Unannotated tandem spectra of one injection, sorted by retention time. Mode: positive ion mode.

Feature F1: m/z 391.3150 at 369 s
abundant, above 30% of base peak: [100.111 156.101 340.259 128.106 188.175 142.086 227.176]
less abundant, 10-30%: [391.317 199.180 129.102 297.733 354.275 234.183 114.090 241.192 202.191 368.291]
low abundance, below 10%: [224.164]

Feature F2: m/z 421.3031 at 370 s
abundant, above 30% of base peak: [100.111 421.306]
less abundant, 10-30%: [142.086 372.231 156.102 128.107 245.132 114.091 358.216 217.137]
low abundance, below 10%: [231.153 259.148 357.298 343.282 101.114 129.102 379.297 378.961]

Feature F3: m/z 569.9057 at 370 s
abundant, above 30% of base peak: [567.939]
low abundance, below 10%: [129.102 385.293 257.197 133.086 569.911 378.962 559.430 338.305 385.794]

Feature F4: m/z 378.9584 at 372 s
abundant, above 30% of base peak: [378.962]
less abundant, 10-30%: [372.959 373.291]
low abundance, below 10%: [129.102 376.779 294.892 257.197 295.226 95.084 377.281 367.283 364.947 338.305 100.111 373.958 358.943 109.100 354.270]

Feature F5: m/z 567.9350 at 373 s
abundant, above 30% of base peak: [567.939]
low abundance, below 10%: [133.085 129.102 385.293 378.962 379.296 177.112 257.197 338.304 559.431 558.933 385.794 513.388 374.289 559.930 441.835 221.138 442.336]

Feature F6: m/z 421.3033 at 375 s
abundant, above 30% of base peak: [100.111 154.086 421.307 142.086]
less abundant, 10-30%: [156.101 245.132 358.216 372.232 217.137 128.106 133.085 114.090 357.297 129.102 122.060 231.153 259.148 149.023]

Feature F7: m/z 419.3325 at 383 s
abundant, above 30% of base peak: [100.111 419.336]
less abundant, 10-30%: [371.313 227.175 199.180 156.102 128.106 144.065 354.275 241.191]
low abundance, below 10%: [224.164 129.102 340.259 372.315 101.114 244.213 357.297 368.290]

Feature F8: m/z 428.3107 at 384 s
abundant, above 30% of base peak: [100.111]
less abundant, 10-30%: [428.314 156.102 372.231 128.106 129.102 231.152]
low abundance, below 10%: [259.147 142.086 101.114 357.297 245.132 114.091 118.068 373.234 386.246 217.136 419.300]

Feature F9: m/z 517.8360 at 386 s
abundant, above 30% of base peak: [376.791 371.313 394.793 377.291 498.413 100.111 513.950]
less abundant, 10-30%: [513.616 517.840 395.293 514.284 382.271 128.106 320.149 444.820 133.086 418.800 129.102]

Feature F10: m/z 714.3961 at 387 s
abundant, above 30% of base peak: [133.085 177.112]
less abundant, 10-30%: [320.150 221.138 481.373 155.097 560.935 243.150 102.067 374.285 354.275 146.093 561.435 547.906 444.823 437.810 599.353]
low abundance, below 10%: [617.365]

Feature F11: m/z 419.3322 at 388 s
abundant, above 30% of base peak: [100.111 156.101]
less abundant, 10-30%: [128.106 354.275 419.336 199.180 227.176]
low abundance, below 10%: [357.297 241.191 368.291 101.115 213.196 355.277 129.104 371.312 142.086 114.091 306.252]

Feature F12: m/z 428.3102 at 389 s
abundant, above 30% of base peak: [100.111 428.314 156.101 128.106]
less abundant, 10-30%: [245.132 217.137 372.231 358.216 142.085 114.090 129.102 231.152 357.297 371.312 259.148]
low abundance, below 10%: [118.067 101.114 169.133]

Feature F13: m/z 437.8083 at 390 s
abundant, above 30% of base peak: [100.111]
less abundant, 10-30%: [435.323 437.812 156.101 128.106 118.068 129.102 231.152 435.827 259.148 386.248]
low abundance, below 10%: [101.114 275.208 371.312 354.276 357.298 104.051 360.143]

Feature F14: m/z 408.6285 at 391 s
abundant, above 30% of base peak: [100.111 156.101 405.333 340.260 354.275 241.191 202.192 227.175 250.112]
less abundant, 10-30%: [405.835 199.181 304.741 128.107 142.086 368.291 224.164 357.297 406.337]

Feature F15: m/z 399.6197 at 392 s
abundant, above 30% of base peak: [100.111 156.101 202.192 129.101 340.259 374.961 354.275 241.191 368.288]
less abundant, 10-30%: [244.201 297.733 227.175 393.950 392.292 128.106 396.286 127.038 131.117]

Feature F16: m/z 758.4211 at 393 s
abundant, above 30% of base peak: [435.841 436.344]
less abundant, 10-30%: [133.085 591.921 320.151 177.111 592.424 436.841 426.842]
low abundance, below 10%: [124.079 591.419 592.924 221.139 758.430 102.067 578.428 129.101 385.951]

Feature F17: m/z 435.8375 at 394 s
abundant, above 30% of base peak: [435.841 100.111]
less abundant, 10-30%: [129.102 426.836]
low abundance, below 10%: [427.337 257.198 275.208 156.102 147.112 312.290 128.106 403.303 130.086 231.153 386.247 322.745 259.147 385.291]

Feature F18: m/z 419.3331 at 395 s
abundant, above 30% of base peak: [100.111 156.101 128.106 354.275]
less abundant, 10-30%: [199.180 227.176 419.336 142.086 114.091 340.260]
low abundance, below 10%: [357.297 371.313 241.191 355.278 101.114 129.104 306.252 213.196]

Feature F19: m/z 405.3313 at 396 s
abundant, above 30% of base peak: [100.111 156.102 202.191 354.275]
less abundant, 10-30%: [241.191 128.107 405.335 129.102 304.741 224.164]
low abundance, below 10%: [368.292 227.175 199.180 355.280 101.114 305.244 283.203 242.193]

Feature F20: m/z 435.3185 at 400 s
abundant, above 30% of base peak: [100.111 435.323]
less abundant, 10-30%: [156.101 133.085 129.102 372.231 128.106 102.066 231.153]
low abundance, below 10%: [124.080 259.147 427.971 245.132 386.249 118.067 371.313 428.307 142.085]

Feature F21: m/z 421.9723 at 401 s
abundant, above 30% of base peak: [100.111 419.336 340.259 368.290 421.976 156.101]
less abundant, 10-30%: [419.837 227.176 199.181 241.191 354.276 128.106 419.302 306.252 371.313 213.196 420.339]
low abundance, below 10%: [357.297]

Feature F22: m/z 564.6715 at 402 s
abundant, above 30% of base peak: [561.938 133.085 177.112 562.440 155.099 102.066 221.138 124.080 199.125]
less abundant, 10-30%: [243.151 562.941 379.969 265.165 146.092 385.292 560.917 168.106 144.076]

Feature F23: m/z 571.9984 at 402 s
abundant, above 30% of base peak: [568.947 569.448]
less abundant, 10-30%: [569.949]
low abundance, below 10%: [570.451 133.085 379.968 177.112 221.138 129.102]

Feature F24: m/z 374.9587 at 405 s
abundant, above 30% of base peak: [374.962 120.080 330.181]
less abundant, 10-30%: [368.959 183.113 369.291 308.197 129.102 169.133 217.154 199.144]
low abundance, below 10%: [369.772 197.129 115.085 290.220 357.732 121.083 331.185]

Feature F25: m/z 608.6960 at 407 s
abundant, above 30% of base peak: [133.085 177.112 155.098 374.962 146.093]
less abundant, 10-30%: [221.139 199.125 124.080 561.938 265.164 243.151 375.296 102.067 562.441]
low abundance, below 10%: [168.107 190.119 117.090 131.070]

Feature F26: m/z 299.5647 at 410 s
abundant, above 30% of base peak: [129.102 257.197]
less abundant, 10-30%: [275.208 266.203 95.084 130.086 147.113 101.106 109.100]
low abundance, below 10%: [130.104 266.704 280.881 274.877 240.171 285.888 293.900 258.189 222.160]

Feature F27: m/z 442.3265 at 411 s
abundant, above 30% of base peak: [100.111]
less abundant, 10-30%: [442.333 156.102 386.247 128.106 129.102 259.147 231.152 118.067 154.086]
low abundance, below 10%: [371.313 101.114 257.197 275.207 313.260 243.181 387.251 338.308]

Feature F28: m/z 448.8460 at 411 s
abundant, above 30% of base peak: [448.849]
less abundant, 10-30%: [129.102 439.845]
low abundance, below 10%: [257.196 440.344 275.207 147.112 338.305 403.302 130.086 440.844 385.293 322.744 101.106 430.838 130.104 95.084 266.203]

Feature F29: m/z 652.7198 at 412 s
abundant, above 30% of base peak: [133.085 177.112 221.138 155.099]
less abundant, 10-30%: [124.080 199.125 243.152 102.067 146.094 448.848 265.164 449.352 168.108]
low abundance, below 10%: [287.176 166.089 309.191 314.171 117.090]

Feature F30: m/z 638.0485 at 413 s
abundant, above 30% of base peak: [133.085 177.112 221.138 448.852 388.305]
less abundant, 10-30%: [155.099 124.080 449.351 243.151 146.092 265.167 102.067 561.940 581.951 144.076 199.124 374.965 188.103]

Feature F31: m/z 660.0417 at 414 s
abundant, above 30% of base peak: [133.086 177.113 388.306 221.138 448.850]
less abundant, 10-30%: [581.955 146.095 582.457 144.075 658.276 102.067 124.079 188.103 155.097 441.841 199.125 388.977 168.107]

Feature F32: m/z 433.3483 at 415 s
abundant, above 30% of base peak: [100.111]
less abundant, 10-30%: [368.290 156.101 433.352 128.106]
low abundance, below 10%: [213.196 241.191 101.114 371.313 369.294 313.260 283.202]

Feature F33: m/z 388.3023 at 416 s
abundant, above 30% of base peak: [388.306]
less abundant, 10-30%: [385.292 129.102 382.302]
low abundance, below 10%: [385.794 376.779 294.892 382.969 257.197 386.294 374.289 95.084 377.282 295.228 369.953 383.301 366.336 378.285]

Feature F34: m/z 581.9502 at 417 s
abundant, above 30% of base peak: [581.954]
low abundance, below 10%: [129.102 133.085 385.291 177.112 257.198 124.079 102.066 573.446 166.090 572.949 155.098 441.839 388.309 144.077 199.125 385.797 366.336]

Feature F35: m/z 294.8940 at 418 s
abundant, above 30% of base peak: [129.102]
less abundant, 10-30%: [257.197 294.892 95.084]
low abundance, below 10%: [109.100 101.106 104.052 275.208 289.216 222.160 240.170 130.105 97.100 147.114 258.199 121.100 195.149 119.085]

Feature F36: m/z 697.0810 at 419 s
abundant, above 30% of base peak: [133.085 124.080 221.139 155.099 581.952 177.113 388.306 354.277 512.248]
less abundant, 10-30%: [199.125 582.456 265.163 146.094 188.103 413.181 481.372 102.066 530.260]

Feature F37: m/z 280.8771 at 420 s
abundant, above 30% of base peak: [220.088]
less abundant, 10-30%: [129.102 205.101 235.112 221.091 192.094]
low abundance, below 10%: [257.197 95.085 203.086 263.108 115.085 222.095 109.100 243.181 97.100 204.091 123.116 231.081]

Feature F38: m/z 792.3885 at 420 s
abundant, above 30% of base peak: [413.182 512.250 159.091 431.192]
less abundant, 10-30%: [130.064 296.124 414.184 530.261 312.134 513.253 270.124 330.144]
low abundance, below 10%: [144.065 253.097 432.196 643.346 284.125 531.264]

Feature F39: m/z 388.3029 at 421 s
abundant, above 30% of base peak: [388.306]
less abundant, 10-30%: [385.292 382.302]
low abundance, below 10%: [129.102 385.795 376.779 294.892 382.969 384.304 257.197 386.295 295.228 369.953 377.283 374.291 383.301 384.969 363.948]

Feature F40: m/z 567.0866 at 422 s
abundant, above 30% of base peak: [133.085 177.112 124.080 102.066 155.099 221.138 146.093]
less abundant, 10-30%: [199.125 243.152 168.107 265.165]
low abundance, below 10%: [144.076 166.090 190.120 188.103 309.190 117.090 131.069]

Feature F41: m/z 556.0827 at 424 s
abundant, above 30% of base peak: [133.085 177.112 304.154 102.067 155.099 124.080 146.093]
less abundant, 10-30%: [199.126 221.137 411.708 435.824 168.107 166.090 265.166 243.151 188.104]
low abundance, below 10%: [412.208 305.157]

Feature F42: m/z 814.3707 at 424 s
abundant, above 30% of base peak: [133.086 814.374 304.156 144.076 177.113 574.948 188.103 166.090]
less abundant, 10-30%: [102.066 575.448 221.138 129.102 124.080 210.117 155.099 305.158 581.956 146.093]

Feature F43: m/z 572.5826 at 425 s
abundant, above 30% of base peak: [133.085 177.112 102.066 124.080 304.154 146.093 155.099]
less abundant, 10-30%: [221.138 199.126 168.107 188.102 166.091 144.077 265.164 569.891 190.121 117.090 243.152]

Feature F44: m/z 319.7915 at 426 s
abundant, above 30% of base peak: [129.069]
less abundant, 10-30%: [304.154 133.064 157.064 175.075 130.073 192.102 310.790]
low abundance, below 10%: [115.054 302.276 132.080 311.291 305.158 174.091 95.084 158.068 123.116 319.795]

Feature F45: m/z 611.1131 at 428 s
abundant, above 30% of base peak: [133.085 177.112 124.080 221.138 102.066 155.099]
less abundant, 10-30%: [146.093 199.125 304.155 243.151 265.164 168.107]
low abundance, below 10%: [190.120 166.090 188.102 131.070 144.077 309.191]

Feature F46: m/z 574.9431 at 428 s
abundant, above 30% of base peak: [133.085 574.946 102.066 304.154 124.080 177.112 146.094]
less abundant, 10-30%: [155.099 410.341 166.090 410.847 221.137 409.844 267.135 129.102 344.148 129.069 199.127]

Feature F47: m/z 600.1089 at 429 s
abundant, above 30% of base peak: [304.155 574.947 133.085 575.450 124.080]
less abundant, 10-30%: [177.112 102.066 146.093 305.158 440.858 438.306 575.948 155.098 441.361 221.138 442.849 243.152 168.107]

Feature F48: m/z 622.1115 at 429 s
abundant, above 30% of base peak: [304.154 133.085 177.112 124.080]
less abundant, 10-30%: [146.093 221.138 102.066 155.099 305.158 243.152 199.125 306.271 265.165 168.107]
low abundance, below 10%: [322.164 344.147 190.121 166.090]

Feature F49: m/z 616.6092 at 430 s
abundant, above 30% of base peak: [133.085 177.112 124.080 102.067 221.138 304.154]
less abundant, 10-30%: [199.124 267.134 155.098 168.106 146.093 457.705 166.089 144.076 458.835 265.164 574.946 188.102]

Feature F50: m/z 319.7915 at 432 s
abundant, above 30% of base peak: [129.069]
less abundant, 10-30%: [157.065 133.064 304.155 175.075 192.102 130.072]
low abundance, below 10%: [115.053 132.080 302.277 305.158 158.068 174.091 310.789 134.068 176.079]

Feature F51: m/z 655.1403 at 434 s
abundant, above 30% of base peak: [133.085 177.113 102.067 124.080 155.098 146.093 221.139]
less abundant, 10-30%: [304.154 328.187 199.125 168.106 166.089 329.182 459.226 188.103 117.091 265.165 322.164]

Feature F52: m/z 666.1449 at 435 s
abundant, above 30% of base peak: [344.147]
less abundant, 10-30%: [342.202 345.150 473.243 329.182]
low abundance, below 10%: [225.123 243.134 314.207 133.085 586.326 187.108 343.206 428.250 177.112 642.382 579.333 474.245 124.080]

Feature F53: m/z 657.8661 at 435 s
abundant, above 30% of base peak: [133.085 177.112 124.080 102.067 155.098]
less abundant, 10-30%: [304.154 221.139 144.076 328.186 146.093 166.090 329.183 168.107 459.225 284.260 117.091 322.164 210.117]

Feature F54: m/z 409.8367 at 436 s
abundant, above 30% of base peak: [400.835 409.840 205.097 401.337 225.123]
less abundant, 10-30%: [392.322 129.102 401.838 177.102 298.790 109.100 95.085 183.111 392.824 399.826]
low abundance, below 10%: [393.327 391.314 123.116]

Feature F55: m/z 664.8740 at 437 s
abundant, above 30% of base peak: [342.202 329.182 473.243 243.134 225.123 314.207]
less abundant, 10-30%: [344.147 187.108 133.085 428.250 343.206 642.382 586.327 177.112 474.246 330.185 143.117]
low abundance, below 10%: [124.079]

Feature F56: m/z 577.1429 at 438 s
abundant, above 30% of base peak: [133.085 177.112 124.080 102.066 146.093 155.099 221.138]
less abundant, 10-30%: [199.125 168.107 243.152 144.077 265.165 166.090]
low abundance, below 10%: [188.103 190.120 210.116 309.191 117.091]

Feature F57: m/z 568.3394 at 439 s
abundant, above 30% of base peak: [133.085 177.112 102.066 124.080 146.093 155.099]
less abundant, 10-30%: [221.138 199.125 243.151 168.107 265.164 566.315 565.979 166.090]
low abundance, below 10%: [144.075 188.103 190.120 566.649]

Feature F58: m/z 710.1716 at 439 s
abundant, above 30% of base peak: [133.086 177.111 354.275 481.375 124.079]
less abundant, 10-30%: [102.067 221.138 146.093 482.378 243.151 155.099 265.165 188.103 199.125 232.128 319.795 168.107 284.259]

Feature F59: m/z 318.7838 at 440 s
abundant, above 30% of base peak: [310.790 302.277 311.291 302.778 95.084]
less abundant, 10-30%: [281.271 109.100 123.116 121.100 129.069 135.116 97.100 303.280 311.792 107.084 281.773]
low abundance, below 10%: [129.102 154.122]

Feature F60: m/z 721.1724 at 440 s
abundant, above 30% of base peak: [133.085 177.112 319.796 221.138 124.080 146.093]
less abundant, 10-30%: [155.099 199.126 102.066 320.297 210.116 243.152 188.103 168.107 144.076 254.143 131.069 166.090]

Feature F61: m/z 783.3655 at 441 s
abundant, above 30% of base peak: [133.085 719.371 144.076 177.112 166.090 124.080 102.067]
less abundant, 10-30%: [720.377 188.104 254.143 232.129 210.115 221.139 783.368 117.090 265.143 146.094 155.098]

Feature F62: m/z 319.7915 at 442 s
abundant, above 30% of base peak: [310.790 302.277 311.291 302.779]
less abundant, 10-30%: [319.795 95.084 281.271 109.100]
low abundance, below 10%: [311.792 123.116 97.100 121.100 303.280 135.116 281.773 107.084 129.102 149.132]

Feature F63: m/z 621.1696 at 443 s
abundant, above 30% of base peak: [133.085 177.112 124.080 102.066 146.093 155.099 221.139]
less abundant, 10-30%: [199.125 168.107 243.151 166.090 265.164 188.103 144.076]
low abundance, below 10%: [117.090 190.121 309.190 232.129]

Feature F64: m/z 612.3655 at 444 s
abundant, above 30% of base peak: [133.085 177.112 124.080 102.066 146.093 155.099]
less abundant, 10-30%: [199.125 221.138 168.107 144.076 166.090 188.103 243.151 265.165 610.339 232.129 610.006]
low abundance, below 10%: [210.116]

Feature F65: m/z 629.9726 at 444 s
abundant, above 30% of base peak: [133.085 177.112 124.080 102.067 146.093 155.098 221.138]
less abundant, 10-30%: [199.125 168.107 243.151 166.090 265.165 188.104 144.076 342.202 190.120]
low abundance, below 10%: [117.090 210.117]

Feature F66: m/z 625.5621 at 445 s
abundant, above 30% of base peak: [133.085 177.112 124.080 102.066 221.139 146.094 155.099]
less abundant, 10-30%: [199.125 168.107 265.165 243.151 166.090 342.202 144.076 188.103]
low abundance, below 10%: [190.119 306.272 210.116]

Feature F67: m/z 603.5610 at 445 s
abundant, above 30% of base peak: [133.085 177.112 124.080 102.066 146.093 155.099 221.138]
less abundant, 10-30%: [199.125 168.106 166.090 188.104 144.077 243.150 265.165 210.117 190.120]
low abundance, below 10%: [306.272 232.129]

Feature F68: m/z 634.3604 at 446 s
abundant, above 30% of base peak: [133.085 177.112 124.080 102.066 221.138]
less abundant, 10-30%: [146.093 155.098 144.076 188.103 168.107 199.125 166.090 243.150 210.116 265.165]
low abundance, below 10%: [190.121 117.090 254.142]

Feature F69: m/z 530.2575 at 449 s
abundant, above 30% of base peak: [100.111 133.085 102.066 124.080 340.260 146.094 177.112]
less abundant, 10-30%: [128.106 129.102 199.181 144.077 227.175 156.102 354.276 155.099 130.064 114.090 368.291]

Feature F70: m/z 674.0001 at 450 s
abundant, above 30% of base peak: [133.085 177.112 124.079 221.138 102.067 146.093 155.098]
less abundant, 10-30%: [166.090 188.103 168.107 144.076 199.124 265.164 232.130 117.090 342.202 210.117 356.217]

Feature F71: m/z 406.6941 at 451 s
abundant, above 30% of base peak: [189.160 190.122]
less abundant, 10-30%: [171.149 218.118 406.698 190.163 129.102 155.071 205.096 388.259]
low abundance, below 10%: [225.123 350.155 399.829 391.315 154.086 400.329 219.121 177.103]

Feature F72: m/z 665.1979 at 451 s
abundant, above 30% of base peak: [133.085 177.112 124.080 146.093 221.138 102.067 155.098]
less abundant, 10-30%: [168.107 199.125 166.090 265.164 144.076 243.151 317.280 117.091 232.130 190.120 188.104]

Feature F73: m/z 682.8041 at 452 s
abundant, above 30% of base peak: [133.085 177.112 124.080 102.066]
less abundant, 10-30%: [146.093 221.138 155.099 166.090 199.125 144.077 168.107 265.165 117.090 243.151 188.103 210.115 190.120]
low abundance, below 10%: [232.129]

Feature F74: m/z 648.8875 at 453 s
abundant, above 30% of base peak: [133.085 328.186 124.080 177.112 441.271 329.183 102.066 146.093 166.090 144.076]
less abundant, 10-30%: [188.104 155.099 300.192 221.139 187.107 168.107 210.117 232.129]

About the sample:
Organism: Photorhabdus or Xenorhabdus
Mass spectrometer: impact
Preparation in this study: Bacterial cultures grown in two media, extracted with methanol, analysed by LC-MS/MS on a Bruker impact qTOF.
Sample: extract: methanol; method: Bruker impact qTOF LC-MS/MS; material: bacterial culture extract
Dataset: PhotoXeno Thai screen
Keywords: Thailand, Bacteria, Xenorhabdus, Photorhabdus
